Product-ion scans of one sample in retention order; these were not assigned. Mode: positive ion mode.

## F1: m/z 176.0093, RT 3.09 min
picco 70.880: 5
picco 76.998: 3
picco 80.014: 3
picco 86.004: 17
picco 88.000: 5
picco 94.980: 4
picco 95.009: 100
picco 95.998: 20
picco 99.055: 3
picco 104.014: 54
picco 105.013: 4
picco 107.997: 4
picco 109.990: 3
picco 111.004: 4
picco 113.017: 3
picco 116.004: 17
picco 125.011: 13
picco 146.008: 7

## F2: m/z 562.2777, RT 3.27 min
picco 70.064: 2
picco 87.053: 2
picco 107.048: 2
picco 136.074: 3
picco 165.060: 3
picco 226.250: 8
picco 254.045: 2
picco 300.083: 2
picco 324.091: 2
picco 330.695: 2
picco 334.079: 2
picco 335.186: 2
picco 539.767: 2
picco 544.756: 3
picco 553.269: 13
picco 553.762: 7
picco 554.271: 4
picco 562.276: 100

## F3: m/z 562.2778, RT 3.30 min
picco 84.044: 4
picco 136.076: 4
picco 226.249: 4
picco 282.044: 2
picco 308.054: 2
picco 316.057: 3
picco 354.110: 2
picco 357.703: 2
picco 363.123: 3
picco 378.104: 2
picco 393.211: 3
picco 420.245: 3
picco 530.758: 2
picco 544.767: 4
picco 553.277: 14
picco 553.773: 11
picco 554.270: 6
picco 562.278: 100

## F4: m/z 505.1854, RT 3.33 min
picco 91.055: 5
picco 103.053: 33
picco 105.070: 6
picco 119.049: 21
picco 131.049: 100
picco 132.051: 4
picco 133.064: 8
picco 137.059: 3
picco 143.062: 4
picco 147.044: 63
picco 148.045: 7
picco 161.059: 15
picco 163.076: 14
picco 179.070: 7
picco 291.102: 5

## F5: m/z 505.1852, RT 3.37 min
picco 91.043: 7
picco 95.048: 8
picco 103.055: 42
picco 105.069: 21
picco 119.048: 17
picco 131.051: 100
picco 132.051: 6
picco 133.063: 15
picco 135.980: 9
picco 147.044: 82
picco 149.057: 7
picco 161.061: 25
picco 163.076: 41
picco 185.041: 6
picco 232.094: 9
picco 375.307: 7
picco 455.246: 10
picco 472.378: 7

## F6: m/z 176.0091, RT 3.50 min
picco 76.999: 18
picco 77.985: 10
picco 78.004: 5
picco 86.003: 16
picco 86.990: 19
picco 94.976: 5
picco 95.010: 100
picco 95.092: 6
picco 96.002: 19
picco 104.013: 64
picco 105.013: 12
picco 106.999: 8
picco 108.011: 10
picco 116.002: 18
picco 118.950: 5
picco 125.009: 6
picco 125.917: 3
picco 146.009: 10

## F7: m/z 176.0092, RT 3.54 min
picco 76.997: 6
picco 77.988: 6
picco 86.002: 35
picco 86.030: 9
picco 86.991: 19
picco 91.054: 6
picco 95.009: 100
picco 95.997: 12
picco 104.016: 16
picco 108.994: 10
picco 109.963: 6
picco 116.005: 24
picco 117.000: 13
picco 118.953: 6
picco 120.966: 7
picco 125.008: 7
picco 146.007: 16
picco 152.992: 5

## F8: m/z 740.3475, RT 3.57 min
picco 186.065: 17
picco 187.067: 3
picco 381.167: 100
picco 382.171: 31
picco 383.174: 3

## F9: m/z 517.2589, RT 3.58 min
picco 147.041: 14
picco 151.075: 38
picco 165.091: 52
picco 175.072: 13
picco 177.086: 15
picco 186.103: 42
picco 187.075: 23
picco 189.089: 26
picco 202.099: 64
picco 203.107: 16
picco 217.123: 100
picco 299.089: 13
picco 313.141: 14
picco 327.158: 41
picco 379.186: 15
picco 473.183: 13
picco 488.216: 15
picco 517.257: 86

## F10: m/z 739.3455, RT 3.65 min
picco 95.048: 4
picco 121.096: 3
picco 135.044: 8
picco 147.043: 4
picco 151.075: 7
picco 158.067: 4
picco 179.102: 6
picco 181.092: 4
picco 186.065: 40
picco 187.066: 8
picco 209.123: 5
picco 328.147: 5
picco 329.148: 4
picco 379.097: 4
picco 379.153: 74
picco 380.152: 100
picco 381.163: 44
picco 382.170: 9

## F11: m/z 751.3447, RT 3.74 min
picco 186.064: 38
picco 187.068: 4
picco 379.152: 100
picco 380.154: 13

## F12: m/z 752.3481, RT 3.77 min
picco 186.065: 45
picco 187.069: 7
picco 379.152: 100
picco 380.157: 27
picco 381.160: 3

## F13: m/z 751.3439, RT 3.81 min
picco 165.090: 3
picco 186.064: 39
picco 187.068: 2
picco 204.071: 3
picco 234.091: 2
picco 379.152: 100
picco 380.158: 20

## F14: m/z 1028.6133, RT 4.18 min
picco 85.027: 14
picco 95.048: 82
picco 97.064: 52
picco 127.072: 13
picco 145.049: 13
picco 145.088: 27
picco 157.101: 23
picco 159.116: 16
picco 173.131: 13
picco 195.100: 19
picco 227.127: 60
picco 281.227: 100
picco 282.228: 23
picco 283.241: 73
picco 284.246: 19
picco 299.236: 49
picco 339.179: 43
picco 461.288: 15

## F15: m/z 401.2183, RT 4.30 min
picco 79.054: 16
picco 97.064: 47
picco 109.100: 8
picco 111.086: 10
picco 113.060: 8
picco 119.046: 16
picco 124.119: 8
picco 135.046: 13
picco 163.039: 100
picco 164.040: 9
picco 173.059: 8
picco 175.150: 8
picco 186.067: 9
picco 203.183: 29
picco 216.170: 8
picco 231.114: 9
picco 270.126: 11
picco 365.214: 10

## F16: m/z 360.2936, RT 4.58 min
picco 71.051: 6
picco 71.085: 7
picco 79.021: 100
picco 79.056: 5
picco 79.107: 6
picco 81.063: 8
picco 95.086: 7
picco 97.100: 14
picco 105.021: 6
picco 111.119: 6
picco 114.092: 8
picco 121.101: 5
picco 123.077: 6
picco 136.052: 6
picco 151.071: 9
picco 247.242: 9
picco 265.249: 13
picco 282.278: 42

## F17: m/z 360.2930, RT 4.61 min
picco 79.021: 100
picco 79.054: 6
picco 81.017: 8
picco 83.083: 6
picco 86.061: 5
picco 93.067: 11
picco 95.072: 6
picco 98.068: 6
picco 111.115: 8
picco 125.097: 12
picco 135.115: 17
picco 191.180: 5
picco 212.204: 5
picco 221.168: 5
picco 241.260: 5
picco 247.241: 17
picco 265.255: 7
picco 282.279: 87

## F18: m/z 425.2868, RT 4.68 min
picco 106.068: 3
picco 204.082: 3
picco 211.035: 4
picco 233.037: 3
picco 271.194: 2
picco 425.290: 100

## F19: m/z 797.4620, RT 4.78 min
picco 107.086: 4
picco 109.102: 8
picco 119.084: 4
picco 133.102: 10
picco 135.115: 8
picco 147.119: 5
picco 153.053: 5
picco 161.130: 5
picco 163.038: 100
picco 164.042: 6
picco 175.038: 12
picco 195.065: 10
picco 203.179: 29
picco 365.210: 24
picco 366.213: 6
picco 383.219: 8
picco 397.242: 8
picco 559.269: 5

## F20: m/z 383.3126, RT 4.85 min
picco 81.070: 1
picco 91.054: 1
picco 105.069: 2
picco 107.047: 1
picco 107.084: 1
picco 119.049: 5
picco 119.085: 2
picco 121.097: 1
picco 123.117: 1
picco 147.119: 1
picco 148.120: 1
picco 163.039: 17
picco 173.021: 1
picco 201.042: 1
picco 241.104: 1
picco 254.282: 1
picco 366.220: 1
picco 383.313: 100

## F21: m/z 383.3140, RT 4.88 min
picco 91.038: 2
picco 95.085: 2
picco 105.072: 3
picco 107.049: 12
picco 117.069: 4
picco 119.047: 3
picco 119.087: 5
picco 121.099: 2
picco 123.119: 2
picco 137.131: 2
picco 147.117: 2
picco 161.130: 2
picco 163.038: 12
picco 164.040: 4
picco 175.028: 2
picco 175.143: 2
picco 203.184: 4
picco 383.312: 100

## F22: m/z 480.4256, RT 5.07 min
picco 74.069: 18
picco 79.049: 17
picco 85.099: 26
picco 89.057: 52
picco 103.076: 16
picco 113.131: 39
picco 133.085: 39
picco 151.096: 47
picco 199.203: 18
picco 205.148: 26
picco 234.216: 24
picco 256.288: 23
picco 270.035: 17
picco 287.257: 62
picco 305.269: 100
picco 306.271: 19
picco 377.324: 30
picco 466.245: 23

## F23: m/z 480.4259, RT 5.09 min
picco 73.063: 28
picco 85.096: 26
picco 91.051: 30
picco 107.070: 31
picco 151.093: 100
picco 155.183: 46
picco 167.085: 48
picco 174.129: 24
picco 199.205: 29
picco 233.216: 25
picco 244.233: 35
picco 287.254: 25
picco 288.260: 21
picco 305.268: 52
picco 334.926: 23
picco 335.284: 34
picco 374.195: 23
picco 464.280: 22

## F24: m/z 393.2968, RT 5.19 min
picco 104.079: 3
picco 121.020: 3
picco 121.921: 2
picco 246.988: 4
picco 281.118: 4
picco 281.167: 14
picco 313.339: 4
picco 347.097: 3
picco 393.296: 100

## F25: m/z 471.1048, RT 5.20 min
picco 103.035: 3
picco 113.011: 5
picco 116.052: 50
picco 128.145: 4
picco 140.144: 3
picco 158.099: 3
picco 172.113: 57
picco 173.120: 3
picco 206.999: 3
picco 267.767: 8
picco 280.120: 3
picco 281.173: 4
picco 284.722: 7
picco 286.043: 8
picco 287.022: 3
picco 329.161: 4
picco 393.295: 20
picco 471.106: 100

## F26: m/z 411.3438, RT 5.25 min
picco 109.101: 10
picco 204.086: 3
picco 394.401: 4
picco 411.344: 100

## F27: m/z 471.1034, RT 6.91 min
picco 90.972: 4
picco 116.052: 43
picco 121.102: 4
picco 128.146: 4
picco 134.066: 7
picco 163.006: 4
picco 172.116: 52
picco 177.048: 4
picco 187.012: 3
picco 204.088: 3
picco 206.058: 3
picco 208.076: 8
picco 286.025: 16
picco 288.031: 4
picco 303.007: 4
picco 471.105: 100

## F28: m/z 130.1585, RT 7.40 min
picco 130.128: 11
picco 130.159: 100

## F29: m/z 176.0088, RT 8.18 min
picco 76.999: 6
picco 79.020: 10
picco 86.003: 27
picco 86.991: 6
picco 87.980: 5
picco 95.009: 99
picco 96.005: 19
picco 97.007: 9
picco 104.013: 100
picco 105.012: 5
picco 107.002: 7
picco 108.988: 5
picco 109.987: 18
picco 116.005: 47
picco 116.992: 5
picco 118.992: 18
picco 125.009: 35
picco 146.002: 10

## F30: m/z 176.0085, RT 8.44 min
picco 81.974: 3
picco 85.934: 4
picco 86.004: 15
picco 86.996: 11
picco 95.009: 100
picco 95.044: 2
picco 95.985: 3
picco 96.010: 4
picco 97.012: 3
picco 104.013: 25
picco 107.991: 2
picco 108.996: 2
picco 116.006: 20
picco 120.937: 2
picco 125.009: 3
picco 146.006: 8

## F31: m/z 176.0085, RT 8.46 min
picco 76.987: 3
picco 77.986: 6
picco 79.022: 2
picco 86.003: 22
picco 86.992: 9
picco 94.955: 5
picco 95.009: 100
picco 95.994: 14
picco 104.014: 46
picco 105.018: 4
picco 107.002: 4
picco 116.005: 15
picco 116.993: 6
picco 117.916: 2
picco 118.990: 3
picco 125.009: 3
picco 146.007: 9
picco 170.956: 2

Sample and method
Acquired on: Maxis II HD Bruker q-TOF
Run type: standard
Material: 2-[(E)-3-(4-hydroxy-3-methoxyphenyl)prop-2-enoyl]oxybutanedioic acid
Dataset: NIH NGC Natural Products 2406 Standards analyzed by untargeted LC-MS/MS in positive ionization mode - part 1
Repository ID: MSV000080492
